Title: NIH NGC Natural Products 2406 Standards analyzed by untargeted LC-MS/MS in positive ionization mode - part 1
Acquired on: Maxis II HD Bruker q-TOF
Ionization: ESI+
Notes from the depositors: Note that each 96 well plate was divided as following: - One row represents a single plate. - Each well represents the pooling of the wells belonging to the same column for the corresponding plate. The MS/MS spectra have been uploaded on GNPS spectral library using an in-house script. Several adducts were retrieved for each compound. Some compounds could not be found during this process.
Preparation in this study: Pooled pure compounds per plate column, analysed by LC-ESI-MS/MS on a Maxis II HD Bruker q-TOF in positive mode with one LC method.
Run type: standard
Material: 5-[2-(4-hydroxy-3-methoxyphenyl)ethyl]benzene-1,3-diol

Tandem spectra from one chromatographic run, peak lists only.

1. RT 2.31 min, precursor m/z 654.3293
# ProductMz,rel. int.
111.082,30
213.099,32
223.106,30
255.133,128
323.201,36
337.141,34
355.152,113
411.268,34
423.225,47
455.254,137
456.233,29
457.260,36
537.249,52
555.188,29
555.266,264
556.269,82
622.273,36
654.334,999

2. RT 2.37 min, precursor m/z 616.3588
# ProductMz,rel. int.
99.095,184
100.077,334
102.091,417
115.039,715
153.102,165
165.103,147
181.100,302
183.111,175
184.096,446
185.103,180
199.109,209
201.125,999
283.129,357
315.159,733
316.156,166
319.233,301
401.239,159
519.352,263

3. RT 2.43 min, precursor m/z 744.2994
# ProductMz,rel. int.
130.064,144
192.064,39
193.075,193
194.071,33
198.130,64
283.061,470
284.066,59
322.131,148
324.148,43
337.112,62
355.118,439
356.125,51
390.147,46
390.194,999
391.199,231

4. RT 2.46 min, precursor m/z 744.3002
# ProductMz,rel. int.
162.030,51
175.066,33
192.064,119
193.074,511
194.073,32
198.126,103
244.098,30
283.063,393
284.063,69
322.135,100
335.137,53
337.107,81
338.113,34
355.120,440
356.117,75
390.194,999
391.197,281
714.390,32

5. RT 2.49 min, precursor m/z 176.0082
# ProductMz,rel. int.
76.999,101
79.021,62
86.003,254
95.009,999
96.011,217
97.007,91
104.014,641
105.009,103
109.985,50
116.004,375
116.998,114
118.002,187
123.032,103
125.009,160

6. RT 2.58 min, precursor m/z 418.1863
# ProductMz,rel. int.
107.048,54
108.055,91
109.063,227
137.062,33
162.029,53
163.062,272
164.068,47
170.066,39
191.058,177
192.064,808
193.072,170
322.129,35
350.127,927
351.128,242
418.189,999

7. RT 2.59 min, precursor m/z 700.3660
# ProductMz,rel. int.
130.066,43
191.056,36
192.065,89
193.072,481
194.074,111
198.128,70
322.133,378
323.133,98
390.193,999
391.197,215

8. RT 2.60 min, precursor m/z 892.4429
# ProductMz,rel. int.
192.063,47
193.073,364
194.078,51
198.128,62
322.131,366
323.136,47
390.194,999
391.195,229
392.203,41

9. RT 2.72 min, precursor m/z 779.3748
# ProductMz,rel. int.
130.066,206
162.030,57
191.059,86
193.073,999
194.075,156
198.130,241
205.073,56
293.082,99
311.089,70
322.130,768
323.133,171
390.191,419
391.197,198
643.260,134
644.259,86
711.325,656
712.325,190
779.382,613

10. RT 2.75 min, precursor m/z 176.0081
# ProductMz,rel. int.
75.018,77
78.984,52
80.115,35
86.004,267
86.994,110
94.943,39
95.009,999
95.102,41
96.005,54
103.991,40
104.014,301
105.013,47
109.990,55
115.983,53
116.004,239
116.101,41
118.000,88
146.009,169

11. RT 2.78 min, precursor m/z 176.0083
# ProductMz,rel. int.
77.990,53
86.004,147
86.994,35
95.009,999
96.002,125
104.013,574
107.005,98
107.992,43
116.004,228
116.995,94
118.000,44
125.011,69
137.003,43
146.005,55

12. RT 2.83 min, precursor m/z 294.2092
# ProductMz,rel. int.
170.191,999
171.051,38
171.196,112
216.196,324
